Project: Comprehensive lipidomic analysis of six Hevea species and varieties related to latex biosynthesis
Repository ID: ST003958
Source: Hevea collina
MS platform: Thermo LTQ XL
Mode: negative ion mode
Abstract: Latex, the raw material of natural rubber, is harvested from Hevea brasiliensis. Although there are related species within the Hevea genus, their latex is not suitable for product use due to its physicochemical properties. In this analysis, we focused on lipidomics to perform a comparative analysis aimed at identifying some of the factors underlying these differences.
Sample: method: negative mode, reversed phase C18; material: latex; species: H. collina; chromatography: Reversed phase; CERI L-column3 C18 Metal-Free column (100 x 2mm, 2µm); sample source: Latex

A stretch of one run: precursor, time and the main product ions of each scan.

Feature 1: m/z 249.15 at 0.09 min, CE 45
strong (>30%): 111.02 116.40 125.89 134.58 136.12 159.80 178.07 206.76 224.14 234.78

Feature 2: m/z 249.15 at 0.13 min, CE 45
strong (>30%): 104.70 105.45 107.57 115.90 126.19 138.60 147.41 168.26 202.68 203.95

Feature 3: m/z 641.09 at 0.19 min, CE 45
strong (>30%): 101.67 109.09 126.25 178.65 195.49 198.28 209.18 214.89 227.68 253.76 257.95 258.78 275.36 284.46 317.98 515.46 590.56

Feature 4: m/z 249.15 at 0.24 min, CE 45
strong (>30%): 107.83 109.50 111.83 124.07 140.23 148.06 150.02 150.44 180.94 198.96 243.91 249.15

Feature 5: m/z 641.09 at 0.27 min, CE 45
strong (>30%): 126.12 139.88 142.38 171.64 188.25 195.23 195.77 203.18 208.95 217.15 244.50 269.30 288.91 495.25

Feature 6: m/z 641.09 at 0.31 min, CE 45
strong (>30%): 101.78 112.69 138.02 185.20 202.58 223.94 308.77 445.72 482.06 585.15

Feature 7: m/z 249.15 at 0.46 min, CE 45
strong (>30%): 121.66 154.42 222.85 228.15

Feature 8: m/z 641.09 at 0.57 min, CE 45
strong (>30%): 103.68 108.84 109.59 118.63 119.92 126.98 131.77 169.23 198.72 199.81 204.05 218.79 219.18 223.58 260.16 364.40 375.11 385.00 398.03 426.44 538.57 574.85

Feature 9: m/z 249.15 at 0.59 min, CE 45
strong (>30%): 111.12 112.47 147.27 172.56 189.21 198.13 212.15 234.01

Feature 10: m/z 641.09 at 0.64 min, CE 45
strong (>30%): 104.30 109.33 172.18 184.61 197.63 244.09 256.58 282.83 285.56 314.07 321.99 358.20 386.64 401.23 557.59

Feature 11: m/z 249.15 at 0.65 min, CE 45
strong (>30%): 106.68 116.67 119.64 120.83 125.97 141.07 141.08 161.31 177.72 218.14 224.91 232.92

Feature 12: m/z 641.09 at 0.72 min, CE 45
strong (>30%): 109.32 120.93 122.03 126.08 132.58 144.21 147.38 173.31 199.15 260.07 317.85 376.04 528.96

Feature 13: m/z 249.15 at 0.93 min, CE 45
strong (>30%): 104.14 110.54 111.36 112.05 114.03 141.41 146.54 152.92 157.62 159.68

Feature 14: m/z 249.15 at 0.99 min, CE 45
strong (>30%): 101.59 103.27 117.72 141.99 143.44 148.29 158.65 202.04 215.82

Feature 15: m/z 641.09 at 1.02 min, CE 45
strong (>30%): 125.25 126.36 131.49 152.39 158.73 165.05 189.91 228.63 238.64 292.69 328.39 343.69 380.35 530.87 559.28 563.74 607.50

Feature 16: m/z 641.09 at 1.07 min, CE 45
strong (>30%): 102.97 105.16 109.48 116.68 119.17 124.56 125.49 174.67 212.56 277.70 364.59 394.54 511.87 514.24

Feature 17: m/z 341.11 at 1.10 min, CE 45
strong (>30%): 341.11
medium (5-30%): 101.94 112.82 115.88 122.46 131.40 134.16 151.90 153.78 178.52 246.66 271.81 295.49 300.01 334.72

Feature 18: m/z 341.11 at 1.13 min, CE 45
strong (>30%): 341.11
medium (5-30%): 114.79 134.78 138.59 142.94 158.05 196.64 198.32 211.94 231.05

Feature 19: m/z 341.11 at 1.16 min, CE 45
strong (>30%): 341.11
weak (<5%): 101.02 104.95 112.88 120.42 127.85 130.52 273.13

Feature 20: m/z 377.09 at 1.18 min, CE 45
strong (>30%): 377.09
medium (5-30%): 104.63 183.03 225.34 230.17 304.33 341.11
weak (<5%): 149.49 202.43 214.28 268.93 288.13

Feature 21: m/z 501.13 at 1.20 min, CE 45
strong (>30%): 501.13
medium (5-30%): 101.90 113.96 139.02 158.63 210.34 211.85 212.52 230.14 253.67 262.26 335.69 347.97 392.80 396.13

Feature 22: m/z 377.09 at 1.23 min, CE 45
strong (>30%): 377.08
medium (5-30%): 100.15 100.56 103.68 103.73 107.84 115.61 126.11 127.76 134.04 144.38 153.94 227.33 243.11 341.11 364.41

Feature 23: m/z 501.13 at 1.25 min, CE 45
strong (>30%): 110.05 119.33 128.80 131.74 146.78 162.54 190.39 195.36 195.49 196.75 225.48 225.79 226.04 232.92 292.91 347.92 453.86 458.77 501.13
medium (5-30%): 448.44 458.34

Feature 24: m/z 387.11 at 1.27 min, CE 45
strong (>30%): 105.64 120.67 143.31 143.32 148.47 150.61 158.70 161.03 257.94 284.47 287.67 309.76 341.11 346.74

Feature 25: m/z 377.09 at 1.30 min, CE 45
strong (>30%): 105.93 109.81 127.98 145.66 147.38 217.15 239.92 246.35 270.08 377.08

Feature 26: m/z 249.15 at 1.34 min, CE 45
strong (>30%): 102.95 112.69 117.77 119.85 150.70 159.11 168.17 221.32 228.32 236.84 242.41

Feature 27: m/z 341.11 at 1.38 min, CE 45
strong (>30%): 110.23 112.01 112.21 112.32 126.29 131.91 147.83 295.60 327.18

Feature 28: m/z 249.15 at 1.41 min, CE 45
strong (>30%): 109.15 141.12 153.11 155.03 167.21 193.02 211.25 234.37 249.15

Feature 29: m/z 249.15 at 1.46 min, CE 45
strong (>30%): 103.61 105.32 126.24 133.77 138.23 144.22 170.13 188.22 225.74 236.21

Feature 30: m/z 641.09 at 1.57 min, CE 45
strong (>30%): 113.35 126.13 126.44 153.96 156.61 183.67 209.88 289.14 294.28 403.99 435.74 441.80 443.34 460.37 535.14 544.88
